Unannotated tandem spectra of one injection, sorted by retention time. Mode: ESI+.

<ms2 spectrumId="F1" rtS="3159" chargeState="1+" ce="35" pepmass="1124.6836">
<mz>864.5536 994.5344 995.5726 1038.6270 1065.5884 1066.5967 1067.5586 1096.7247 1105.8318 1106.6364</mz>
<intensity>2 3 7 4 26 100 3 3 8 22</intensity>
</ms2>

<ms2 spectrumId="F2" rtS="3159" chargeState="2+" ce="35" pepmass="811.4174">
<mz>666.1961 680.2255 681.0024 723.0295 736.4507 737.0955 788.4041 789.1540 1165.5636 1222.5625</mz>
<intensity>11 44 14 12 17 100 15 8 18 8</intensity>
</ms2>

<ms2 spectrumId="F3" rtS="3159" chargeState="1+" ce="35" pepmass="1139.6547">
<mz>914.5443 1010.6328 1053.4891 1081.5378 1082.6084 1111.1223 1111.7609 1121.5393 1122.5271</mz>
<intensity>1 5 3 100 4 1 2 40 2</intensity>
</ms2>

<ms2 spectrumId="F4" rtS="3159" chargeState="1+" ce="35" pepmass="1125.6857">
<mz>995.6355 996.5991 1039.7488 1065.9604 1066.7557 1067.6185 1068.6737 1097.8024 1106.5083 1107.5957</mz>
<intensity>3 7 4 9 44 100 2 3 7 28</intensity>
</ms2>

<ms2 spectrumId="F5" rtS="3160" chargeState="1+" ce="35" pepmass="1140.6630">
<mz>1010.4456 1011.4985 1053.6829 1054.5491 1081.5969 1082.5706 1083.5244 1112.6864 1121.5614 1122.5352</mz>
<intensity>3 4 2 3 80 100 2 3 26 44</intensity>
</ms2>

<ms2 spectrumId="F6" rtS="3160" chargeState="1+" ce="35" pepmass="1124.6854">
<mz>864.5829 994.5930 995.6150 1038.5597 1065.8020 1066.6313 1067.6941 1096.6803 1106.0837 1106.6964</mz>
<intensity>2 2 6 4 27 100 4 3 9 18</intensity>
</ms2>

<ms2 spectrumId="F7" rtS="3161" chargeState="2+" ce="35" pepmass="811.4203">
<mz>666.2723 680.2308 680.9679 722.7456 736.9350 788.2899 793.5980 1164.5500 1165.5510 1222.5547</mz>
<intensity>8 37 15 8 100 11 7 7 15 8</intensity>
</ms2>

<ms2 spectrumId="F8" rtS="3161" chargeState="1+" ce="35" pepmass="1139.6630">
<mz>1010.4991 1053.5386 1081.5457 1082.6689 1111.5513 1121.5743 1122.6252</mz>
<intensity>4 3 100 4 3 41 1</intensity>
</ms2>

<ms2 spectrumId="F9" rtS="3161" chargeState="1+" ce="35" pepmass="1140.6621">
<mz>1010.5251 1011.5962 1053.6035 1054.5793 1081.5986 1082.5925 1083.4985 1112.5457 1121.6146 1122.6057</mz>
<intensity>3 4 3 3 72 100 3 3 27 45</intensity>
</ms2>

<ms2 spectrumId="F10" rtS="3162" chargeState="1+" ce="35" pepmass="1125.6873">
<mz>995.5928 996.6680 1039.6798 1065.8169 1066.6222 1067.6025 1096.6230 1097.6351 1106.5994 1107.6248</mz>
<intensity>7 7 3 9 88 100 4 5 22 29</intensity>
</ms2>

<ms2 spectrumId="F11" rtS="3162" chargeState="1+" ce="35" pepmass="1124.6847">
<mz>864.4696 899.6246 949.5758 994.9043 995.6162 1038.6536 1066.5127 1067.6614 1096.5239 1106.5844</mz>
<intensity>1 1 1 2 5 3 100 4 3 25</intensity>
</ms2>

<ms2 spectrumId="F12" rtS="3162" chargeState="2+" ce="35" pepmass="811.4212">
<mz>666.4106 680.4087 722.7832 736.7568 737.4805 788.5125 794.1158 1164.4744 1165.5453 1222.6002</mz>
<intensity>15 66 12 100 32 19 9 8 19 8</intensity>
</ms2>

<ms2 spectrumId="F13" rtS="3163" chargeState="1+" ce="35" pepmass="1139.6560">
<mz>914.6080 1010.5686 1053.5549 1077.5320 1081.4869 1082.6797 1111.5925 1121.6099 1122.5674</mz>
<intensity>1 4 2 1 100 3 3 37 1</intensity>
</ms2>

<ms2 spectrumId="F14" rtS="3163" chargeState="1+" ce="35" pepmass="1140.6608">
<mz>1010.5404 1011.5879 1053.6219 1054.5928 1081.5636 1082.5675 1111.6262 1112.6261 1121.6200 1122.5725</mz>
<intensity>4 4 3 3 100 90 2 3 37 36</intensity>
</ms2>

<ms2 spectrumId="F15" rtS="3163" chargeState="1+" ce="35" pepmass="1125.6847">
<mz>865.5197 995.6204 996.5393 1039.5564 1066.5048 1067.5774 1068.5732 1097.6605 1106.7657 1107.6508</mz>
<intensity>2 4 7 4 47 100 3 3 10 25</intensity>
</ms2>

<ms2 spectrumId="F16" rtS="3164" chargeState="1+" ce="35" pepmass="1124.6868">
<mz>864.4979 994.5864 995.5624 1038.6362 1065.5648 1066.5830 1067.5359 1096.7190 1105.7812 1106.6527</mz>
<intensity>2 2 8 4 24 100 3 3 7 26</intensity>
</ms2>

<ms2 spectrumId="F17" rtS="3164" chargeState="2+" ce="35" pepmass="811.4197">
<mz>666.2285 680.2587 680.9213 722.9256 736.7831 737.4717 788.4200 793.7384 1164.5437 1165.5035</mz>
<intensity>9 55 16 16 100 35 18 8 10 20</intensity>
</ms2>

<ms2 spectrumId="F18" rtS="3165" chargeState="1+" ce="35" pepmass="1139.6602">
<mz>879.4443 914.4163 1010.4591 1053.5168 1081.5640 1082.6738 1111.5286 1121.5569 1122.5813</mz>
<intensity>1 2 4 2 100 3 4 39 1</intensity>
</ms2>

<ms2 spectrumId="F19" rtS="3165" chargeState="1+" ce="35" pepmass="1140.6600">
<mz>1010.5157 1011.5085 1053.5823 1054.6757 1081.6115 1082.5824 1111.5219 1112.5535 1121.5565 1122.5721</mz>
<intensity>4 3 3 3 100 97 2 3 36 41</intensity>
</ms2>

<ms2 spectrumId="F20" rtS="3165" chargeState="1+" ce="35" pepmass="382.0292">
<mz>313.9272</mz>
<intensity>100</intensity>
</ms2>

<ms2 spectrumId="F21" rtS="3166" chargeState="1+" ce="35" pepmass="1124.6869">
<mz>864.4618 994.8446 995.5936 1038.7166 1062.5984 1065.7349 1066.6189 1067.5608 1096.5807 1106.5483</mz>
<intensity>2 3 7 4 2 17 100 5 5 31</intensity>
</ms2>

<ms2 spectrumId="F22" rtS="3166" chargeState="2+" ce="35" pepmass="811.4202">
<mz>666.5482 680.2424 680.9468 722.8060 736.9008 788.2840 789.0456 793.6356 1164.6570 1165.5457</mz>
<intensity>11 41 12 12 100 12 7 8 8 14</intensity>
</ms2>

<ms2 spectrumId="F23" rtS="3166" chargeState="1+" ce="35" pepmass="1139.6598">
<mz>879.4663 914.4652 1010.5697 1053.4441 1081.5483 1082.5630 1111.5883 1121.5525 1122.5935</mz>
<intensity>1 1 3 3 100 3 3 38 1</intensity>
</ms2>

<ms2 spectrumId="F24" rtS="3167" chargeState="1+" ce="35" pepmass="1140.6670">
<mz>1011.6375 1053.7380 1054.5759 1081.5791 1082.6021 1083.5657 1112.5734 1121.6803 1122.5856 1123.6104</mz>
<intensity>4 2 3 37 100 3 3 15 36 2</intensity>
</ms2>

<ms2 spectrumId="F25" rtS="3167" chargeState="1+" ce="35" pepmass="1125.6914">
<mz>995.5880 996.5750 1038.5657 1039.6097 1066.5190 1067.6084 1096.5686 1097.6117 1106.6189 1107.5925</mz>
<intensity>8 6 4 4 100 96 3 3 22 25</intensity>
</ms2>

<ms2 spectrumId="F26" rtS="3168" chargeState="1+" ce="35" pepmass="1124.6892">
<mz>994.7148 995.5952 1038.6154 1062.5828 1066.0776 1066.6956 1067.5815 1096.8230 1106.0494 1106.6625</mz>
<intensity>3 8 5 3 53 100 5 3 8 31</intensity>
</ms2>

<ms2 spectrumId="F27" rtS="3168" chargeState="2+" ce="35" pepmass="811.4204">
<mz>666.2670 680.2892 681.0287 722.8053 736.7823 737.4399 788.3399 789.0672 793.5599 1165.5349</mz>
<intensity>14 49 10 16 100 32 15 9 9 17</intensity>
</ms2>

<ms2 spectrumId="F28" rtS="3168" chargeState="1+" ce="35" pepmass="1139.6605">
<mz>914.5493 1010.5317 1053.5083 1077.6445 1081.5424 1082.5951 1111.6224 1121.5437</mz>
<intensity>1 4 3 1 100 3 3 40</intensity>
</ms2>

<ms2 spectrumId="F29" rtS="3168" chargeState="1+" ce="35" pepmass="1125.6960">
<mz>995.7175 996.6707 1039.6538 1066.0861 1066.8588 1067.6638 1068.7548 1097.6505 1106.7441 1107.6571</mz>
<intensity>4 7 4 14 67 100 3 3 13 32</intensity>
</ms2>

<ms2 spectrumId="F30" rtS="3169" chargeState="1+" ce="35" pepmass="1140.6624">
<mz>1010.5292 1011.5171 1053.6309 1054.4846 1081.6013 1082.5848 1083.5486 1112.6479 1121.6375 1122.5928</mz>
<intensity>3 4 2 3 62 100 3 3 20 42</intensity>
</ms2>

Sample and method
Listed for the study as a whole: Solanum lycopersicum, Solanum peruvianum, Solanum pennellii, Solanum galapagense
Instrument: LTQ-FT (Thermo Fisher Scientific)
Run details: organism: Solanum peruvianum; cultivar: LA0372; tissue: fruit
Study: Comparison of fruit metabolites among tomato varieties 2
